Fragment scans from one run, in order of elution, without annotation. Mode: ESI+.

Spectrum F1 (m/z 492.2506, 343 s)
99.044 1
111.043 2
114.090 1
129.053 1
133.085 7
142.086 1
144.077 1
155.070 1
166.089 1
176.071 1
177.112 2
186.086 2
197.109 1
211.142 2
213.159 1
216.121 1
230.114 1
252.126 1
258.145 1
274.140 1
285.156 1
296.152 1
318.166 1
348.780 1
353.275 2
356.230 1
393.210 1
447.278 1
481.264 4
481.769 2
482.265 1
489.243 2
489.748 2
489.773 1
490.260 1
492.255 100

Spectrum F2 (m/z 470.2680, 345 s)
111.042 9
112.087 6
122.063 12
133.085 100
144.077 63
166.090 60
175.098 8
177.112 43
178.113 5
188.104 41
210.116 25
221.137 12
225.171 7
232.129 29
254.142 15
276.155 8
283.185 13
285.163 6
292.188 9
309.189 5
339.725 18
340.227 10
348.733 5
354.200 6
396.266 9
405.273 6
414.776 7
451.808 9
452.309 6
461.267 31
461.765 13
462.268 5
467.284 22
468.288 11

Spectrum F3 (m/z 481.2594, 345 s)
129.102 16
132.099 30
133.086 100
142.087 14
144.076 15
156.099 14
177.112 22
182.060 21
199.182 17
221.140 15
226.084 18
243.149 14
252.125 28
274.138 15
309.179 36
314.140 17
330.117 35
330.150 15
340.258 32
341.260 28
343.157 15
359.903 14
372.908 14
374.219 17
379.250 20
405.958 23
421.959 15
425.962 14
428.283 14
431.964 16
442.299 17
447.971 17
465.982 15
475.832 15
478.233 21
479.250 32

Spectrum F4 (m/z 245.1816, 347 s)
95.085 28
98.062 38
98.974 24
104.051 22
105.068 44
107.046 23
110.070 24
115.055 39
118.065 53
120.081 100
125.027 34
128.060 24
129.065 53
129.107 38
135.055 27
138.997 33
140.020 27
141.068 22
144.079 22
154.049 26
154.069 40
156.091 35
169.092 24
170.060 23
172.114 28
180.227 22
185.111 28
191.086 24
198.055 46
199.058 24
200.102 33
209.061 24
212.104 22
222.065 24
241.169 63
242.172 24

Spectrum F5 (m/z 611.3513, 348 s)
95.048 4
99.043 4
111.043 6
113.059 6
131.070 7
133.085 100
134.088 8
137.060 5
155.070 7
157.085 4
175.097 6
177.112 35
178.115 5
195.122 9
199.096 5
201.124 4
221.138 6
239.150 7
243.124 7
245.185 9
250.141 3
265.163 4
283.175 9
287.150 7
326.242 5
327.202 5
331.175 6
371.228 6
375.201 6
415.253 4
419.227 3
439.329 3
445.303 4
589.346 3

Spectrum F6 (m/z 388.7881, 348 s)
95.059 3
112.086 32
114.091 50
115.094 3
142.086 100
143.089 7
150.129 4
185.165 17
196.133 19
213.160 25
220.168 35
225.171 25
226.174 3
227.176 15
255.170 17
276.710 40
277.211 13
282.716 5
326.244 65
327.247 12
333.252 26
333.753 11
340.259 18
341.262 3
388.791 4

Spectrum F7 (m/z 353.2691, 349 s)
95.059 5
100.111 100
101.114 8
112.086 23
114.090 33
115.093 5
120.079 6
128.106 44
129.102 10
141.113 3
142.086 30
156.101 47
157.104 4
185.165 5
199.181 16
210.149 8
213.159 10
224.166 6
227.175 26
228.177 3
234.181 5
239.187 15
240.190 4
241.189 8
244.212 6
258.228 7
283.201 3
297.731 8
311.155 4
340.261 16
341.259 6
353.268 4

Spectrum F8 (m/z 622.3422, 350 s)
111.043 9
128.106 11
129.105 10
131.070 18
132.102 26
133.085 100
144.076 9
155.070 14
156.102 24
175.096 9
177.112 44
199.096 10
217.103 19
232.127 10
243.122 11
245.189 8
261.131 17
283.174 9
287.150 17
287.197 15
305.156 16
309.181 11
349.181 16
375.202 8
393.209 14
437.233 17
466.831 8
475.833 10
481.263 13
502.854 27
503.354 20
525.289 12
569.314 8
618.332 9
619.326 11
622.344 57

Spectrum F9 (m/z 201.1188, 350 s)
96.042 7
96.959 9
97.988 18
98.060 8
98.996 8
108.066 8
109.011 7
112.042 11
116.058 10
117.026 9
117.067 15
118.040 8
120.993 7
124.114 11
127.055 17
128.048 7
128.061 10
129.057 8
129.071 10
130.062 13
133.011 18
137.069 6
141.068 8
149.141 6
154.069 10
155.059 11
155.081 9
160.022 100
160.075 6
162.015 6
166.057 13
169.032 7
172.077 6
176.054 8
190.078 13
197.127 11

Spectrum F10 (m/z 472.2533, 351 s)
102.066 33
111.072 8
117.090 3
124.080 22
128.106 6
131.069 6
132.101 8
133.086 100
134.090 5
146.093 17
155.099 37
156.103 5
168.107 5
175.097 4
177.113 48
178.116 5
199.126 20
221.138 20
243.150 4
436.962 4
472.250 9

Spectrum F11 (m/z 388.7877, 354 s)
100.111 6
112.086 20
114.090 52
115.094 7
129.102 13
136.974 19
142.086 100
144.044 8
149.023 10
185.165 17
196.134 13
213.159 16
214.160 7
214.986 7
220.166 36
225.170 22
227.175 17
230.960 14
255.171 16
276.709 23
277.212 13
308.974 11
309.179 37
310.183 7
312.229 10
326.244 46
327.249 10
333.252 20
333.752 10
340.260 17
349.230 10
354.898 6
355.237 7
358.211 6
367.220 7
368.931 7

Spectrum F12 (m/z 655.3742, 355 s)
95.048 4
111.043 6
131.070 6
133.085 100
134.089 7
137.059 3
155.071 6
157.086 3
175.097 6
177.112 38
178.115 3
195.124 5
199.095 5
219.123 3
221.138 10
239.149 9
243.123 6
265.165 4
283.176 9
287.149 4
327.202 7
331.176 5
371.228 6
375.201 5
415.253 6
419.228 3

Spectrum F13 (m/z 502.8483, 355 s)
102.067 6
129.100 10
131.070 8
133.085 100
134.090 8
144.076 49
145.048 7
155.100 7
166.091 47
177.111 38
188.103 26
199.125 9
210.116 28
221.138 26
232.128 8
254.143 11
265.164 5
284.259 6
309.189 6
349.185 5
421.825 13
422.328 13
437.239 6
460.832 6
475.836 26
476.838 5
482.269 7
484.842 7
485.345 5
493.846 8
494.345 9
500.243 5
501.260 42
502.853 14

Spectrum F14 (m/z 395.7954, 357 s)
95.059 8
100.111 92
101.113 7
112.086 57
114.091 44
128.106 20
142.086 95
143.089 7
156.101 35
185.165 20
196.133 15
199.180 8
210.148 17
213.159 27
214.163 4
220.168 25
225.171 44
226.174 7
227.175 43
228.180 3
241.192 8
255.170 11
269.186 10
283.717 64
284.220 22
284.721 4
289.723 5
326.243 51
327.246 9
340.259 100
340.761 23
341.262 15
354.275 14
355.278 5
395.800 10

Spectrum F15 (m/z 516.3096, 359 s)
102.066 23
124.080 25
131.070 3
133.085 100
134.089 6
146.094 13
155.099 20
177.112 44
199.125 16
221.138 22
243.151 14
265.164 6
309.191 3
393.213 4
412.300 3
414.818 5
437.238 3
492.829 3
514.269 3

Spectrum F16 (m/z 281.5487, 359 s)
121.064 9
129.101 15
192.094 13
203.085 8
204.092 3
205.101 18
206.105 4
220.088 100
221.092 17
231.081 3
235.112 21
236.115 4
263.106 6

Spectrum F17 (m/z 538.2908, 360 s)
102.066 28
111.072 4
117.090 4
124.080 29
131.070 4
133.085 100
134.089 5
146.026 7
146.094 10
155.098 26
166.089 3
168.107 3
175.097 4
177.112 49
199.125 18
221.138 18
243.151 8
252.068 7
265.165 8
268.099 6
269.097 9
382.180 6
538.295 32

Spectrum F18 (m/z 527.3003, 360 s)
111.044 13
120.082 14
127.038 15
133.085 100
142.086 14
144.076 62
166.090 25
177.111 47
188.103 17
210.115 19
221.137 18
232.129 11
283.717 21
326.243 14
376.294 13
395.800 28
398.313 13
402.277 13
406.299 13
437.235 12
458.301 12
468.307 11
473.971 11
481.262 13
499.835 21
500.336 25
502.326 14
508.922 12
509.662 11
515.668 21
517.853 11
518.351 13
520.335 15
521.664 20
525.277 13
525.622 19

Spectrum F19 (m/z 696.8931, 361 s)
95.048 4
99.043 3
111.043 4
113.059 4
131.070 6
133.085 100
134.089 7
137.060 4
155.070 5
175.096 6
177.112 40
178.116 4
195.122 4
199.097 3
221.138 8
239.149 7
243.124 4
283.175 9
287.150 4
327.203 5
331.175 6
371.228 5
375.202 4
415.253 4
419.228 4
459.278 5

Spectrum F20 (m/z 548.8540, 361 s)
102.066 8
111.072 4
117.090 3
120.080 4
121.064 4
124.079 7
129.103 3
131.070 4
133.085 100
134.089 8
144.076 53
155.100 6
166.090 58
175.096 6
177.112 44
178.114 5
188.103 37
199.126 5
210.117 30
221.139 15
232.129 24
254.144 13
265.166 7
268.100 10
276.154 6
286.144 44
287.148 4
309.191 4
414.817 3
458.119 11
503.267 4
545.284 7
546.839 4
547.292 4
547.342 4
548.856 8

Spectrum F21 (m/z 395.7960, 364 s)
95.060 5
100.111 20
112.086 38
114.091 50
128.106 4
129.102 5
142.086 100
143.089 8
150.130 5
156.101 9
185.164 18
196.133 14
210.149 7
213.160 26
214.163 4
220.168 28
225.170 9
227.175 23
239.187 21
255.171 12
269.186 7
276.709 37
277.211 12
283.718 12
284.219 4
289.723 5
326.244 71
327.247 13
340.260 54
340.761 11
341.263 6
352.236 16
354.275 9
362.238 10
368.242 5
395.800 5

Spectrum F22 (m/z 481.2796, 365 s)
113.058 8
131.070 8
133.085 100
155.070 7
155.099 7
175.097 8
177.112 52
195.123 12
221.139 10
239.149 10
283.175 7
327.204 7
371.229 9
406.297 16
415.253 7
432.300 24
432.969 8
436.299 8
438.307 9
442.304 36
442.974 16
448.309 20
454.312 11
454.978 7
460.315 14
460.651 19
460.984 7
466.319 21
466.653 22
466.988 7
472.323 16
472.657 16
472.992 8
478.328 10
478.661 11
481.283 9

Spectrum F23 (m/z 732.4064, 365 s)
95.048 5
113.058 6
131.070 8
133.085 100
134.089 8
144.077 9
155.070 12
175.098 7
177.111 36
199.096 6
221.137 8
243.123 7
261.129 5
287.149 9
305.158 14
331.173 11
349.183 11
375.201 6
393.210 13
394.247 5
406.299 5
437.237 13
442.303 6
472.652 5
478.325 8
478.663 7
481.262 15
525.288 13
569.315 10
580.917 5
596.888 5
613.342 7
636.452 5
729.879 5
729.938 9
732.410 24

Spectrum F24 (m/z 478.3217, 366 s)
131.069 8
133.086 100
177.112 23
195.123 8
221.139 8
283.176 9
370.290 10
381.943 7
396.294 12
406.297 22
412.298 9
415.252 8
418.301 7
422.299 10
424.297 9
428.298 8
432.300 41
432.968 8
436.301 19
438.304 12
442.304 52
442.973 18
444.304 10
448.307 19
448.975 7
454.312 32
454.983 8
460.316 34
460.983 12
466.319 40
466.650 28
466.987 12
472.321 28
472.656 22
472.992 9
478.328 13

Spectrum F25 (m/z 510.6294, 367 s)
95.048 4
99.043 4
102.066 3
111.043 4
113.059 6
124.080 4
131.069 6
133.085 100
134.089 5
151.097 3
155.070 4
155.098 5
157.086 3
175.097 6
177.112 38
178.117 4
195.123 8
199.097 4
219.123 3
221.138 9
239.149 7
243.123 4
265.165 5
283.175 6
287.150 4
327.201 3
371.228 7
415.255 5
459.282 4
488.844 3

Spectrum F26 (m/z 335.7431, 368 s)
101.106 3
109.101 3
110.060 3
127.038 3
129.102 45
130.086 31
147.112 79
148.116 6
171.149 100
172.153 12
185.165 62
186.169 5
199.144 35
200.147 4
213.160 50
214.163 8
242.186 9
260.197 84
261.199 13
312.228 15
314.084 6
315.095 5
320.213 3
326.242 3
335.746 3

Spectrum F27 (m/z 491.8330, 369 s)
129.102 6
130.085 3
131.118 5
133.085 25
143.117 5
147.112 6
171.112 4
177.112 7
185.128 41
185.164 4
186.131 5
213.160 7
242.150 4
256.202 11
257.161 6
257.202 3
258.145 7
275.171 11
284.197 16
285.200 3
312.230 3
335.748 4
352.237 7
355.270 6
358.237 3
362.239 8
368.242 6
369.937 3
374.246 5
380.251 5
383.265 11
384.268 3
388.255 17
435.295 3
487.325 8
491.837 100

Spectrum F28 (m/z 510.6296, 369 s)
95.048 3
99.043 4
102.066 4
111.043 4
113.059 5
124.081 3
131.070 7
133.085 100
134.089 6
137.058 3
155.070 4
155.099 6
157.085 4
175.097 4
177.112 38
195.122 6
199.097 4
199.126 5
221.138 10
239.149 7
265.165 4
283.176 7
327.201 6
371.227 7
415.254 6
434.833 4
459.281 6
473.838 6
479.838 5
481.839 6
482.337 4
488.844 21
497.849 6
503.307 3
506.854 12
508.853 9

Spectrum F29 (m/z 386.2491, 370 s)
102.067 9
129.102 29
130.086 8
133.032 8
133.086 14
147.112 9
195.062 10
213.074 10
281.100 10
299.111 9
312.134 15
312.289 13
333.931 9
340.262 9
349.253 11
353.924 28
354.259 18
354.927 17
357.923 14
358.259 11
359.254 12
359.932 44
360.269 12
363.927 62
364.261 37
364.930 23
365.264 13
369.936 100
370.269 34
370.934 23
371.270 10
375.941 64
376.274 18
376.938 15
381.944 40
382.280 11

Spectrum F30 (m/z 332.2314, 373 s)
97.100 6
101.106 4
104.052 6
127.039 4
129.102 53
130.086 13
130.104 5
147.112 19
171.150 12
174.094 5
188.111 11
195.150 6
199.145 8
213.160 4
216.105 5
257.197 13
258.198 5
260.197 10
275.208 10
311.889 5
312.224 5
312.290 5
312.732 4
313.221 5
314.084 5
314.234 4
317.896 5
321.737 27
321.916 25
322.249 19
323.247 7
327.920 100
328.255 66
328.922 11
329.260 5
330.250 16

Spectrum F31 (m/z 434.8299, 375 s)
95.084 2
101.106 2
109.100 1
129.102 21
130.086 3
130.104 2
133.085 1
144.077 1
147.112 6
166.091 1
220.088 1
240.170 1
242.186 1
257.197 8
266.202 1
275.208 5
276.211 1
292.265 2
310.274 7
311.278 1
313.739 1
316.229 1
321.893 1
322.745 3
323.246 1
326.235 1
332.236 1
338.266 1
385.292 2
403.302 4
416.822 1
417.321 1
425.828 16
426.329 8
426.829 2
434.833 100

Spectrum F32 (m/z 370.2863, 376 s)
120.080 6
127.039 2
128.071 2
129.101 12
143.118 2
147.111 2
159.042 2
166.085 4
257.198 4
289.217 3
294.892 6
295.226 2
303.198 2
306.113 3
312.288 2
312.733 2
316.226 3
320.225 2
326.232 5
332.235 5
334.973 2
338.237 2
340.234 4
350.238 3
352.117 2
358.951 2
359.276 2
364.286 23
364.952 6
365.953 2
366.285 7
367.085 1
367.137 2
368.268 2
370.290 100

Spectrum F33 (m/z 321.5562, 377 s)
95.085 17
120.079 45
128.106 27
129.102 100
130.085 22
130.105 13
132.101 39
145.074 23
147.113 31
162.091 56
162.974 46
176.071 19
181.100 13
185.165 13
190.087 24
213.159 28
217.061 19
221.053 14
240.167 13
243.180 17
248.130 14
254.211 15
255.193 13
257.196 13
262.035 19
268.227 14
280.046 22
285.888 14
286.227 15
295.688 16
296.871 17
297.876 17
298.205 18
302.875 30
306.223 16
313.207 15

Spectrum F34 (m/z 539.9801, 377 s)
95.048 5
113.058 4
117.091 4
131.069 11
133.085 100
155.098 6
175.096 7
177.112 45
178.115 5
188.102 4
195.122 5
199.125 9
221.138 11
239.150 3
243.122 3
243.154 3
265.164 4
275.205 5
283.177 7
290.225 11
327.202 4
328.922 5
415.253 7
427.826 49
428.329 24
428.830 16
429.332 5
434.833 56
435.336 26
435.837 10
456.250 8
459.279 8
486.258 7
503.305 5
538.113 3
538.361 5

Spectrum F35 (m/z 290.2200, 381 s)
95.085 20
101.105 12
104.051 4
107.085 4
109.100 9
114.089 4
119.086 4
121.064 11
123.116 9
129.101 100
130.085 19
130.105 11
132.103 4
138.090 5
142.084 4
144.045 5
147.113 8
150.130 10
211.145 11
222.158 4
240.167 5
242.183 5
243.180 4
257.197 15
260.862 5
266.129 4
266.202 7
270.203 4
275.208 14
276.211 9
284.224 4
287.177 8
288.072 4
288.105 70
290.223 7

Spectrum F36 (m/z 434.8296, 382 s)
102.066 16
111.043 8
124.081 10
129.102 45
133.086 16
146.094 12
147.112 16
149.023 8
155.098 11
166.088 6
174.056 8
177.111 15
205.100 7
220.090 8
257.195 14
262.112 22
275.211 11
316.231 8
320.220 8
326.237 9
333.251 8
381.264 8
399.291 7
404.966 15
405.301 30
408.966 22
414.255 8
414.969 63
415.304 46
415.972 12
420.973 14
421.311 9
425.828 17
430.302 11
430.798 9
434.833 100

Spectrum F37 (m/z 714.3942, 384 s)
102.066 1
117.090 1
122.063 1
124.080 3
131.071 1
133.085 19
134.087 1
144.076 8
146.094 1
155.098 4
157.084 1
166.090 11
168.106 1
175.098 1
177.112 10
178.115 1
187.095 1
188.103 5
199.126 2
210.117 4
219.123 1
221.137 3
232.129 4
254.142 3
265.163 2
276.156 2
298.170 1
309.189 1
555.431 1
703.409 2
703.914 1
704.408 1
711.393 1
711.921 10
712.421 5
714.400 100

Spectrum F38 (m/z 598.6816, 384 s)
102.067 4
111.044 3
113.058 4
117.090 4
131.070 7
133.085 100
134.088 6
155.069 4
155.098 5
175.096 8
177.112 49
178.114 4
195.123 4
199.126 4
219.123 4
221.138 18
239.150 8
243.123 4
265.165 7
283.177 6
298.172 3
309.191 5
327.201 7
371.228 8
415.255 5
459.279 6
503.307 3
506.967 4
547.332 3
598.684 10

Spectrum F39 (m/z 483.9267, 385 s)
102.067 19
122.062 4
124.080 26
133.086 81
134.089 4
144.076 32
146.093 12
155.099 23
166.090 35
168.107 8
177.112 48
178.116 3
188.103 28
190.121 4
199.126 11
210.116 19
221.138 21
232.131 12
243.152 8
254.143 7
265.166 6
276.155 5
287.168 3
436.301 3
437.239 4
451.308 3
452.303 3
452.979 4
464.317 4
470.656 3
475.324 3
476.654 3
481.262 3
481.924 9
482.255 7
483.930 100

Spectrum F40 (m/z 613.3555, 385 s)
124.080 5
131.071 4
133.085 100
134.089 7
155.098 8
157.085 4
175.096 6
177.112 34
178.115 5
199.095 3
199.125 3
221.138 15
239.148 3
265.164 5
283.177 6
287.150 4
327.203 5
371.229 4
415.255 3
459.283 4
488.295 3
613.353 6

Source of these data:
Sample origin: Photorhabdus or Xenorhabdus
MS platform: impact
Preparation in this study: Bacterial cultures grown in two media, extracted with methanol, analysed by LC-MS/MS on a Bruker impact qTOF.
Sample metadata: method: Bruker impact qTOF LC-MS/MS; material: bacterial culture extract; extract: methanol
Study: PhotoXeno Thai screen
